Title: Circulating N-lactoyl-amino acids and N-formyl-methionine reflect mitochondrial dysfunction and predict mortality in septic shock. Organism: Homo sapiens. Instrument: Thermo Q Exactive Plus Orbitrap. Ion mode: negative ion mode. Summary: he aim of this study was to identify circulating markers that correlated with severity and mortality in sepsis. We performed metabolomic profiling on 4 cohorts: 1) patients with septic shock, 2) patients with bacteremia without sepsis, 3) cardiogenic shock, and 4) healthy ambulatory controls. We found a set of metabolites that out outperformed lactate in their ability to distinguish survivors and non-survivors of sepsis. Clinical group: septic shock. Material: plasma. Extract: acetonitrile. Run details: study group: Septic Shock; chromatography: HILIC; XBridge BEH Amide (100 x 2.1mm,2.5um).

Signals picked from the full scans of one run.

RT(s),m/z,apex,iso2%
308,372.130,1.6e6,-
308,485.167,1.3e6,-
309,135.030,4.7e8,1
309,202.120,6.9e6,-
309,197.082,5.7e6,-
309,222.062,5.2e6,-
309,315.094,4.7e6,-
309,136.052,3.8e6,-
309,72.993,3.0e6,-
309,154.062,2.5e6,-
309,321.113,2.5e6,-
309,163.061,2.5e6,-
309,117.019,2.4e6,-
309,73.030,1.3e6,-
309,311.110,1.1e6,-
310,179.056,1.2e8,1
310,185.076,6.5e7,-
310,89.025,6.0e7,2
310,113.024,4.1e7,1
310,92.035,3.6e7,-
310,101.025,3.0e7,1
310,161.046,2.9e7,1
310,71.014,2.9e7,2
310,143.035,1.9e7,1
310,105.038,1.6e7,-
310,239.077,1.5e7,2
310,123.048,1.4e7,-
310,149.055,9.5e6,-
310,245.097,8.8e6,-
310,131.035,8.5e6,-
310,87.009,8.2e6,2
310,85.030,6.2e6,14
310,184.073,4.3e6,-
310,365.140,3.8e6,-
310,95.014,3.4e6,-
310,359.120,3.4e6,-
310,125.024,2.2e6,-
310,379.146,1.7e6,-
310,100.031,1.7e6,-
310,310.097,1.6e6,-
310,117.038,1.3e6,-
311,245.078,2.8e7,1
311,368.049,1.7e7,8
311,167.066,1.6e7,-
311,75.009,5.8e6,7
311,434.021,5.4e6,6
311,425.142,2.7e6,-
311,324.059,2.0e6,-
311,453.177,1.8e6,-
311,431.161,1.6e6,-
311,102.056,1.5e6,-
311,221.067,1.5e6,-
311,412.039,1.5e6,-
311,83.014,1.5e6,-
311,439.161,1.3e6,-
311,135.082,1.3e6,-
311,171.041,1.2e6,-
311,135.037,1.1e6,-
311,116.929,1.1e6,-
313,136.033,1.7e7,-
313,173.057,4.6e6,-
313,282.084,2.2e6,-
313,324.073,1.5e6,-
314,102.056,3.3e6,-
314,195.089,1.0e6,-
315,278.070,4.4e6,-
315,249.024,1.1e6,-
315,103.040,1.1e6,-
315,167.092,1.0e6,-
316,335.050,8.5e7,1
316,165.005,1.3e7,12
316,166.013,7.7e6,-
316,347.085,5.2e6,-
316,315.042,3.7e6,-
316,357.032,3.5e6,-
316,183.016,2.9e6,-
316,323.079,2.5e6,-
316,278.125,1.9e6,-
316,181.000,1.5e6,-
316,207.956,1.1e6,-
317,167.021,2.3e8,1
317,168.018,3.4e6,2
318,303.058,2.8e6,-
320,279.053,1.8e6,-
320,252.019,1.5e6,-
320,333.069,1.0e6,-
321,165.040,9.4e6,1
321,264.055,2.3e6,-
321,373.006,1.3e6,-
322,149.046,1.6e7,-
323,155.046,1.1e6,-
326,158.989,1.5e7,-
326,89.025,6.1e6,-
326,181.072,4.7e6,-
326,92.035,4.2e6,-
326,114.980,2.5e6,-
326,143.035,1.3e6,-
327,191.056,1.6e6,-
328,408.912,3.5e6,28
328,91.051,3.3e6,-
328,142.975,2.4e6,9
328,294.903,1.7e6,-
328,506.888,1.6e6,35
328,686.811,1.0e6,50
329,156.991,2.9e8,8
329,352.945,2.9e7,20
329,254.968,1.5e7,14
329,450.922,1.3e7,29
329,88.041,5.5e6,-
329,548.899,4.7e6,33
329,310.935,4.3e6,22
329,114.980,2.8e6,-
329,646.876,1.6e6,43
330,139.976,5.1e6,7
330,130.051,2.5e6,-
330,228.028,1.2e6,8
331,91.051,7.2e7,-
331,381.972,1.7e6,17
331,580.936,1.1e6,33
333,189.028,5.3e7,8
333,88.041,2.8e7,7
333,186.017,1.7e7,8
333,221.064,1.6e7,-
333,218.054,1.0e7,7
333,384.982,4.8e6,20
333,482.959,2.9e6,26
333,287.005,2.3e6,13
333,215.044,1.6e6,16
333,223.062,1.1e6,-
334,228.039,8.2e6,7
334,260.076,2.7e6,-
334,231.058,1.3e6,-
335,130.062,7.7e6,-
335,91.059,1.4e6,-
336,113.024,2.9e6,-
336,114.980,2.7e6,8
336,158.970,2.0e6,-
336,137.996,1.6e6,-
337,89.025,3.9e6,-
337,201.125,3.5e6,-
337,101.025,2.0e6,-
337,271.114,1.5e6,-
337,119.017,1.0e6,-
338,165.040,3.1e7,1
338,216.028,2.5e6,7
338,173.093,1.8e6,-
338,248.065,1.5e6,-
340,118.051,4.7e7,-
340,195.051,2.7e7,1
340,135.030,8.2e6,-
340,220.119,7.6e6,-
340,298.115,6.5e6,-
340,229.176,4.9e6,-
340,146.082,3.8e6,-
340,304.135,3.1e6,-
340,275.065,2.5e6,-
340,152.120,1.9e6,-
341,145.014,2.0e6,-
341,259.091,1.4e6,-
342,200.054,1.1e7,-
342,127.051,3.0e6,-
342,113.024,2.8e6,-
342,315.042,2.1e6,-
342,238.994,2.1e6,-
342,119.017,1.4e6,-
343,403.000,6.4e6,6
343,320.997,6.2e6,-
343,485.003,4.8e6,7
343,173.053,1.8e6,-
343,209.054,1.0e6,-
344,567.006,3.1e6,12
344,141.071,2.2e6,-
344,649.010,2.0e6,-
344,140.998,1.1e6,-
345,158.034,8.9e6,-
345,127.001,5.3e6,-
345,156.028,5.1e6,-
345,76.032,3.7e6,-
345,404.044,3.1e6,-
345,322.041,3.0e6,-
345,320.034,1.9e6,-
345,486.047,1.9e6,-
345,74.025,1.8e6,-
345,402.037,1.8e6,-
345,240.038,1.5e6,-
345,484.040,1.5e6,-
345,568.050,1.3e6,-
345,238.031,1.1e6,-
346,141.009,2.4e6,-
346,141.026,1.7e6,-
348,141.023,5.5e6,-
348,291.008,1.8e6,-
348,879.044,1.7e6,-
348,141.007,1.1e6,-
349,223.020,1.2e8,1
349,715.039,1.1e7,-
349,141.024,2.4e6,-
349,387.053,1.0e6,-
350,551.032,3.9e7,4
350,470.033,9.7e6,-
